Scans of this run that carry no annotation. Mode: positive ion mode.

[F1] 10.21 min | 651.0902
m/e	447.2726	424.2543	477.2827	419.2477	649.3995	361.2048	409.2532	351.2095	482.2948	117.0857	395.2372	453.2717	89.0559	337.1923	438.7785	389.2348	648.7297	424.7570	366.2153	511.3108	496.3083	505.3134	380.2304	172.1015	255.1559	395.7357	438.2715	380.7309	409.7494	331.1982	263.1761	535.3176	482.7893	453.7760	467.2938	554.8641
Relative intensity	100	100	91	88	85	80	75	74	72	72	70	67	60	57	56	55	53	48	47	47	46	45	45	43	41	41	40	39	39	38	38	37	36	35	34	34

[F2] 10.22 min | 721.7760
m/e	721.7767	673.4084	447.2630	672.7472	505.2987	432.2446	117.0846	563.3469	151.0761	475.2731	673.0751	395.2249	446.2538	460.2755	547.3458	460.7761	519.3087	115.0703	377.1917	108.0784	389.2289	463.2553	347.1872	576.3318	519.7966	719.4243	374.1991	710.4296	549.3268	497.2859	410.2303	175.1239	685.9025	419.2380
Relative intensity	100	3	2	1	1	1	1	1	1	1	1	1	1	1	1	1	1	1	1	1	1	1	1	1	1	1	1	1	1	1	1	1	1	1

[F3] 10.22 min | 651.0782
m/e	424.2454	361.1976	395.2292	482.2877	447.2664	389.2249	453.7672	424.7501	467.7829	609.3728	409.2406	117.0843	380.2227	505.3053	438.2645	649.3841	593.3553	452.2636	419.2356	453.2666	380.7248	477.2713	535.3063	366.2109	648.7110	482.7858	351.1993	467.2819	598.3604	409.7448	496.8043	511.3103	337.1891	157.1131	454.2661	328.6921
Relative intensity	100	84	69	68	63	62	55	51	46	46	45	43	42	41	40	37	36	36	36	36	35	35	35	33	33	32	31	31	30	30	30	30	28	28	27	27

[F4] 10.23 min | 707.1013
m/e	707.1014	658.4070	658.7410	658.0688	659.0724	117.0834	424.2438	419.2444	687.4280	659.4062	453.2638	447.2637	473.1299	477.2735	133.0793	705.4267	375.2100	511.3004	563.3498	431.2663	704.0992	598.3608	395.2389	175.1243	320.1491	389.2300	672.3956	482.7803	351.1952	703.4351	409.2186	622.3859
Relative intensity	100	5	4	4	3	3	2	2	2	2	2	2	2	2	2	2	1	1	1	1	1	1	1	1	1	1	1	1	1	1	1	1

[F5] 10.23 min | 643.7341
m/e	643.7299	389.2257	607.3641	447.2671	375.2119	313.1844	438.2619	380.2170	460.2743	505.3083	373.7210	518.8092	621.3809	433.2466	402.2364	197.1046	186.1133	371.2232	108.0775	117.0828	518.3209	409.7487	175.1235	331.1902	563.3472	491.2887	157.1143	525.3178	628.1253
Relative intensity	100	3	2	2	2	2	2	2	2	2	2	2	2	2	2	2	1	1	1	1	1	1	1	1	1	1	1	1	1

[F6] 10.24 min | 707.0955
m/e	707.0944	658.4017	658.7304	505.2987	117.0834	419.2369	651.3816	433.2450	447.2613	395.7303	175.1193	658.0652	395.2213	431.2521	526.3055	453.2572	255.1425	389.2221	475.2698	366.2095	704.4171	87.0363	584.8380	438.2571	133.0795	371.2153	422.2452	468.2684	429.2541
Relative intensity	100	3	2	2	2	2	2	2	1	1	1	1	1	1	1	1	1	1	1	1	1	1	1	1	1	1	1	1	1

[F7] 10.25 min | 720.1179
m/e	716.7568	716.4249	717.0916	447.2637	389.2218	672.7410	505.3025	461.2612	621.3796	117.0859	403.2229	491.2880	175.1235	490.2757	432.2368	377.1869	467.2758	717.4311	563.3345	402.2310	673.0713	519.3026	525.3126	548.3149	679.4153	409.2386	404.2294
Relative intensity	100	74	66	62	56	56	51	46	40	39	38	37	37	35	35	34	34	33	33	32	32	32	31	30	29	29	28

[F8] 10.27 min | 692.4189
m/e	692.4178	117.0845	395.2199	674.8895	643.7199	644.0550	447.2552	672.7350	389.2233	644.3903	313.1763	665.3903	175.1163	593.3436	643.3865	115.0695	579.3209	562.3304	405.2149	409.2344	463.2532	424.2463	223.1266	186.1138	402.7285	489.2772	648.7396	417.2350	621.3689	190.8928	417.7270	424.7440
Relative intensity	100	3	3	3	3	3	3	2	2	2	2	2	2	2	2	2	2	1	1	1	1	1	1	1	1	1	1	1	1	1	1	1

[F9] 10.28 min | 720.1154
m/e	717.0908	716.7599	716.4195	679.4119	717.4216	432.2382	563.3345	447.2619	490.2734	117.0830	151.0750	467.2737	377.1858	409.2343	496.2926	157.1157	186.1126	548.3198	505.2983	233.1588	439.2564	461.2577	490.7832	175.1200	621.3727	609.3386	374.2012	438.7553	493.2579	403.2186
Relative intensity	100	100	92	45	45	43	39	39	39	37	37	35	33	33	33	32	30	30	29	29	28	28	28	28	28	27	27	25	25	25

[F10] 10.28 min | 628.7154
m/e	628.7137	331.1851	621.3840	447.2606	371.2082	505.3023	389.2221	409.2402	496.7967	380.2164	108.0772	117.0826	467.2780	313.1794	175.1206	563.3381	466.2581	518.6879	603.3659	115.0665
Relative intensity	100	4	4	3	3	3	3	2	2	2	2	2	2	2	2	2	2	2	1	1

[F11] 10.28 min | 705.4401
m/e	702.4149	658.0639	658.7330	658.3950	439.2490	526.3022	117.0822	447.2595	433.2473	701.7525	391.2010	681.3882	659.0728	468.2634	389.2220	555.3190	621.3715	467.2730	497.2887	446.2479	702.7493	371.2166	679.4158	702.0862	313.1770	409.2300	417.2321	438.2561	555.8240	460.2633
Relative intensity	100	69	68	61	61	51	50	46	44	44	43	43	42	41	40	40	39	37	37	37	35	35	34	33	33	32	31	30	30	29

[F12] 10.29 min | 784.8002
m/e	784.7996	736.4414	707.0858	736.7726	736.1032	721.4249	707.4293	447.2546	505.2842	737.1120	424.2406	592.3195	541.3004	765.4623	157.1115	672.7196	731.1094	490.2763	403.2206	382.7075	679.4131	706.7582	584.3255	731.4391	454.2492	692.0872	395.2246	709.4196	737.4444	165.0930	360.1976	779.4312	410.7292	449.2428	477.2569
Relative intensity	100	8	7	5	5	4	4	3	3	3	3	3	2	2	2	2	2	2	2	2	2	2	2	2	2	2	2	2	2	2	2	2	2	2	2

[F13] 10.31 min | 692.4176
m/e	692.4174	644.0533	447.2614	388.2145	644.3847	563.3314	389.2224	424.2392	380.2194	344.1939	467.2732	405.2167	643.7191	504.2905	445.2417	117.0824	679.4110	463.2483	496.2909	643.3822	446.2458	108.0770	417.2311	593.3436	475.2709	157.1106	521.2889	419.2301	467.7721
Relative intensity	100	2	2	1	1	1	1	1	1	1	1	1	1	1	1	1	1	1	1	1	1	1	1	1	1	1	1	1	1

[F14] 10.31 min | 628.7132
m/e	628.7137	389.2232	447.2592	563.3312	438.2548	505.2963	175.1209	117.0863	380.2138	409.2345	525.3064	448.2592	438.7559	115.0667	621.3757	491.2881	351.1954	467.2742
Relative intensity	100	3	3	2	2	2	2	2	1	1	1	1	1	1	1	1	1	1

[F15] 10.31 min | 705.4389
m/e	701.7440	621.3729	702.4170	389.2217	447.2607	381.2062	439.2435	505.2947	703.0723	438.2498	467.2704	380.2168	702.7485	497.2817	409.2332	526.2988	555.3240	468.7657	410.2288	468.2665	563.3339	702.0800	503.2852	439.7345	679.4091	681.3905	475.7725	496.2901
Relative intensity	100	68	67	63	56	53	51	50	49	47	45	45	44	43	37	37	37	36	35	34	33	32	30	30	29	29	29	28

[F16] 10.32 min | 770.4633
m/e	770.4625	721.7664	722.1036	432.2430	722.4404	395.2214	707.0945	692.0912	723.7546	117.0841	722.7738	716.1167	481.2647	438.2506	329.1697	721.4232	418.2314	692.4216	592.3375	115.0665	768.5643	504.7850	692.7468	133.0751	755.8036	496.2807	454.7506	461.2595	721.4420	367.1910	439.2358	679.4068	681.3790
Relative intensity	100	6	4	3	3	2	2	2	2	2	2	2	2	2	2	2	2	2	2	2	2	2	2	2	2	1	1	1	1	1	1	1	1

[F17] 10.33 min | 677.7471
m/e	677.7458	675.1419	629.0436	629.3902	675.4044	117.0824	482.2810	395.7238	447.2600	108.0777	674.8935	628.7047	137.0926	675.0603	675.6403	675.8948	424.2447	361.1978	423.2391	453.2700	511.2909	157.1095	506.3031	419.2349	439.2538	621.3812	115.0660	674.7163	629.7155	675.7288	453.7592	658.0608
Relative intensity	100	7	6	3	3	3	3	3	3	2	2	2	2	2	2	2	2	2	2	2	2	2	2	2	2	2	2	2	2	2	1	1

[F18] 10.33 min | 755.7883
m/e	755.7897	707.0906	707.4266	706.7585	707.7640	708.0989	737.4456	117.0828	708.4230	709.4155	709.0740	692.4167	722.4232	711.4269	658.3922	511.8166	562.8371	692.7575	750.4791	381.2117	388.2098	643.3910	387.2130	736.4373	410.2262	692.1063	475.2657	482.7820	749.4176	623.3459	707.2413	133.0796	736.1138	751.7867
Relative intensity	100	13	9	8	3	2	2	2	2	2	2	2	2	2	2	2	2	2	2	1	1	1	1	1	1	1	1	1	1	1	1	1	1	1

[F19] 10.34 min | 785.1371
m/e	785.1402	741.1138	692.4105	692.0835	740.7823	447.2600	721.4273	707.0941	382.6965	157.0941	133.0783	706.7564	583.8687	527.2901	693.4223	738.4586	737.1035	353.6763	737.4625	380.2204	454.2463	741.4426	742.7913	435.2274	482.2726	569.3292	783.4927	374.2169	446.7698	563.3411	505.2893	498.2643	621.3734	567.2999	629.0543	576.8338
Relative intensity	100	5	5	5	4	3	3	3	3	3	3	3	3	3	3	2	2	2	2	2	2	2	2	2	2	2	2	2	2	2	2	2	2	2	2	2

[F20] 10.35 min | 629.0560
m/e	629.0562	389.2272	447.2666	505.3054	563.3393	621.3816	438.2605	467.2826	380.2208	622.3815	313.1794	429.2454	175.1229	525.3215	409.2394	603.3618	351.2068	438.7577
Relative intensity	100	2	2	2	2	2	1	1	1	1	1	1	1	1	1	1	1	1

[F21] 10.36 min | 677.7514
m/e	677.7516	409.2454	447.2681	675.1418	117.0832	467.2826	629.3891	380.2197	563.3436	675.4113	629.0510	593.3509	621.3745	674.8925	389.2269	175.1214	419.2333	629.7274	342.1981	395.2273	313.1768	371.2163	511.2997	505.3035	676.1983	569.3447	628.7260	675.6506	351.2093	115.0652	651.3883
Relative intensity	100	2	2	2	2	2	1	1	1	1	1	1	1	1	1	1	1	1	1	1	1	1	1	1	1	1	1	1	1	1	1

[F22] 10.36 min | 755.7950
m/e	755.7949	707.0943	706.7656	707.4338	707.7582	621.3794	381.2085	419.2371	389.2268	425.2411	402.2324	512.3063	117.0821	504.2908	475.2795	233.1636	367.1952	467.2728	725.4171	87.0394	380.2188	711.9130	712.4366	565.3204	431.2515	409.2266	555.3314	752.4608	173.0834	686.4042	521.2932	352.1839	622.3904
Relative intensity	100	3	3	2	2	1	1	1	1	1	1	1	1	1	1	1	1	1	1	1	1	1	1	1	1	1	1	1	1	1	1	1	1

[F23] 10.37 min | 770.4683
m/e	770.4696	678.0909	692.4210	726.7783	447.2613	505.2802	117.0816	677.4119	133.0726	721.7661	563.3325	331.1663	692.0861	407.1994	173.0860	755.7939	768.9473	409.2463	692.7599	541.3333	519.2863	727.0955	186.1120	621.3793	722.0910	767.7809	402.2313	99.0733	768.8508
Relative intensity	100	2	2	2	2	2	2	2	2	2	2	2	2	2	2	2	1	1	1	1	1	1	1	1	1	1	1	1	1

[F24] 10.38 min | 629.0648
m/e	629.0650	389.2320	505.3120	447.2736	563.3490	380.2269	496.3083	621.3853	554.3459	409.2500	438.7647	331.1940	467.2881	612.3865	438.2675	622.3942	313.1878	175.1245	117.0847	409.7516
Relative intensity	100	2	2	2	2	1	1	1	1	1	1	1	1	1	1	1	1	1	1	1

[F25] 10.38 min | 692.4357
m/e	692.4367	689.9219	689.6714	496.2990	505.3146	467.2828	679.4268	690.4234	475.2799	690.1638	446.2652	380.2273	621.3926	175.1248	447.2711	417.2446	521.3112	389.2320	347.1862	563.3551	689.4169	690.6915	359.2045	417.7417	438.2711
Relative intensity	100	1	1	1	1	1	1	1	1	1	1	1	1	1	1	1	1	1	1	1	1	1	1	1	1

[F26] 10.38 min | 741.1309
m/e	741.1306	692.4308	692.1028	692.7667	693.0995	117.0857	366.2089	722.1390	739.4621	693.4459	629.0642	475.2830	347.1902	700.6769	738.1208	739.1384	389.2446	721.4422	535.3268	151.0883	562.3373	694.0729	274.1688	694.4241	115.0711	628.7360	99.0762	481.7860	463.2661	547.3421	709.4396	468.2705	381.2135	424.2502
Relative intensity	100	6	5	5	3	2	2	2	2	2	2	2	2	2	2	2	1	1	1	1	1	1	1	1	1	1	1	1	1	1	1	1	1	1

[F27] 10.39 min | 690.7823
m/e	388.2233	447.2733	117.0848	405.2285	475.2834	446.2666	687.4241	380.2259	687.0883	504.3002	438.2666	175.1232	505.3099	417.2413	347.1872	562.8387	389.2347	409.2489	621.3842	643.7300	330.1871	637.3836	688.0963	255.1478	687.7599	563.3461	476.2843
Relative intensity	100	88	73	69	66	62	61	60	60	59	58	55	53	51	47	47	47	47	45	45	44	44	43	43	42	41	40

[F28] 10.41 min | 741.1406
m/e	741.1400	692.1172	692.4370	432.2664	490.2973	117.0864	692.7791	157.1182	115.0706	468.2858	621.3961	403.2387	739.4571	693.1049	629.0836	518.8295	677.4287	693.4494	244.1505	186.1169	679.4293	504.8123	563.3564	677.7689	433.2667	447.2794	686.7568	491.2991
Relative intensity	100	3	2	2	2	2	2	2	1	1	1	1	1	1	1	1	1	1	1	1	1	1	1	1	1	1	1	1

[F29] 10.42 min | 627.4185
m/e	563.3551	505.3232	380.2299	447.2790	467.7939	389.2378	621.3972	438.2736	467.2952	186.1194	409.2532	351.2103	380.7318	496.3134	448.2818	313.1835	371.2308	564.3561	570.3457	487.3079	117.0865	545.3427
Relative intensity	100	92	92	86	82	81	74	68	67	54	53	49	48	48	44	40	40	39	37	36	36	36

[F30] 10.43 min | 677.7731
m/e	677.7733	477.2882	424.2595	389.2376	453.2768	563.3635	380.2352	447.2832	117.0857	395.2388	366.2224	525.3275	99.0798	438.2730	483.3105	419.2498	505.3193	351.2180	511.3266	487.3084	674.8932	375.2256	622.4155
Relative intensity	100	1	1	1	1	1	1	1	1	1	1	1	1	1	1	1	1	1	1	1	1	1	1

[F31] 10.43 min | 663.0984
m/e	663.0982	467.2888	496.3207	505.3194	389.2388	313.1909	433.2657	431.2627	621.3982	447.2761	233.1685	344.2131	255.1515	351.2213	438.2750	409.2609	375.2215	460.2946	157.1201	518.3297	115.0723	361.2137	460.7825
Relative intensity	100	2	2	2	2	2	1	1	1	1	1	1	1	1	1	1	1	1	1	1	1	1	1

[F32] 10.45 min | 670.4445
m/e	424.2572	453.2810	667.9196	361.2097	419.2444	117.0865	467.2955	380.2404	667.4117	477.2887	668.1644	482.3026	431.2666	667.6685	299.1764	186.1193	511.3187	424.7602	395.2407	447.2792	668.4149	371.2274	647.9134	433.2647	648.7489	648.0916	409.2557	540.3392	489.8073	389.2418	467.7999	431.7634	489.3036	438.7780	351.2108	628.7277
Relative intensity	100	97	96	69	64	62	60	60	59	57	57	57	55	54	52	51	49	49	49	47	44	42	41	41	40	39	37	37	37	36	35	34	34	33	32	31

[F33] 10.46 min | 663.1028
m/e	663.1033	389.2423	460.2910	491.3100	447.2849	375.2283	433.2629	344.2064	489.3098	117.0886	402.2446	313.1916	467.2971	438.2776	431.2705	621.4030	547.3477	548.3415	505.3170	518.8337	409.2619	563.3668	380.2332	244.1630
Relative intensity	100	2	1	1	1	1	1	1	1	1	1	1	1	1	1	1	1	1	1	1	1	1	1	1

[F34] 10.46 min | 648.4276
m/e	648.4274	629.4068	447.2844	389.2432	628.7431	621.4018	505.3264	563.3643	255.1522	496.8339	438.7887	380.2372	117.0887	646.7441	630.8990	186.1201	584.8915	643.0990	467.7923	467.3046	379.7301	622.4148	645.6560	233.1683
Relative intensity	100	4	4	3	3	2	2	2	2	2	2	2	2	2	2	2	2	2	2	2	1	1	1	1

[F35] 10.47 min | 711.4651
m/e	711.4649	663.0997	663.4334	662.7607	663.7705	505.3223	692.1140	667.6659	692.4421	460.2915	117.0895	431.2727	417.2488	664.1054	379.2289	424.2602	233.8071	707.7927	525.3412	679.4298	476.2811	99.0786	438.2744	359.2192	709.4604	446.2771	445.2658	540.3349	678.6829
Relative intensity	100	6	5	4	3	2	2	2	2	2	2	2	2	2	2	2	2	2	1	1	1	1	1	1	1	1	1	1	1

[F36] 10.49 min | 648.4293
m/e	648.4294	447.2830	563.3655	438.2793	380.2362	389.2462	496.3179	505.3267	467.8054	467.2989	331.2027	489.3071	371.2324	429.2697	313.1999	438.7762	621.4125	564.3721	645.4087	409.7582	645.6854	390.2445	409.2642	645.9132
Relative intensity	100	4	2	2	2	2	2	2	2	2	2	2	1	1	1	1	1	1	1	1	1	1	1	1

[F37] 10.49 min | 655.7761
m/e	433.2691	431.2673	447.2833	467.7979	375.2274	409.2600	460.2931	389.2461	409.7598	621.4105	373.2308	431.7747	467.2993	351.7175	117.0899	489.3127	438.7779	175.1314	438.2766	373.7308	380.2367	547.3541	390.2452	653.4120	364.2259	505.3226	157.0980	371.2327	351.2121	652.9080	317.1860	491.3044	489.8167	546.3513	490.3029	400.7558
Relative intensity	100	95	91	79	75	73	66	62	59	58	57	57	57	56	56	56	54	53	51	51	51	51	50	50	47	45	45	45	45	44	44	42	42	40	40	38

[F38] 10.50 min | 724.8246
m/e	677.7832	722.1365	721.4704	721.1332	497.3145	721.8052	679.4479	555.3482	678.1171	439.2677	677.4435	505.3292	447.2845	621.4053	547.3420	438.7834	468.2888	584.8676	389.2455	475.3038	563.3693	409.7573	313.1935	165.0999	533.3341	352.2128	333.1842	410.7501
Relative intensity	100	97	95	93	76	75	68	65	63	61	58	57	55	53	51	51	50	50	47	47	43	43	43	40	39	38	36	36

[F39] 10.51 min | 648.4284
m/e	648.4289	447.2847	389.2424	621.4034	467.2968	645.6632	409.2575	563.3674	380.2388	505.3255	438.2805	645.4132	467.7994	381.2383	117.0882	645.9108	646.1580	438.7849	313.1902	564.3612	351.2176	496.3191	186.1188	496.8172	87.0429	622.4078	409.7598	331.2008
Relative intensity	100	3	2	2	2	2	2	2	1	1	1	1	1	1	1	1	1	1	1	1	1	1	1	1	1	1	1	1

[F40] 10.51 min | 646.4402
m/e	505.3212	438.2786	409.7600	447.2848	380.2414	389.2432	563.3646	621.4090	467.8012	467.2970	409.2562	117.0884	371.2358	496.8183	186.1226	313.1928	331.2018	448.2876	525.3401	525.8383	322.2004	429.2734	554.3661
Relative intensity	100	95	75	69	68	64	60	52	52	50	46	44	41	41	40	36	34	34	31	31	30	30	29

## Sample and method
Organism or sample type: Mus musculus
Acquired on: maXis
Method: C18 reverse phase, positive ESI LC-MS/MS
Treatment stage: Treatment
Treatment: GOS in drinking water
Time: day of treatment: d3
Material: feces
Repository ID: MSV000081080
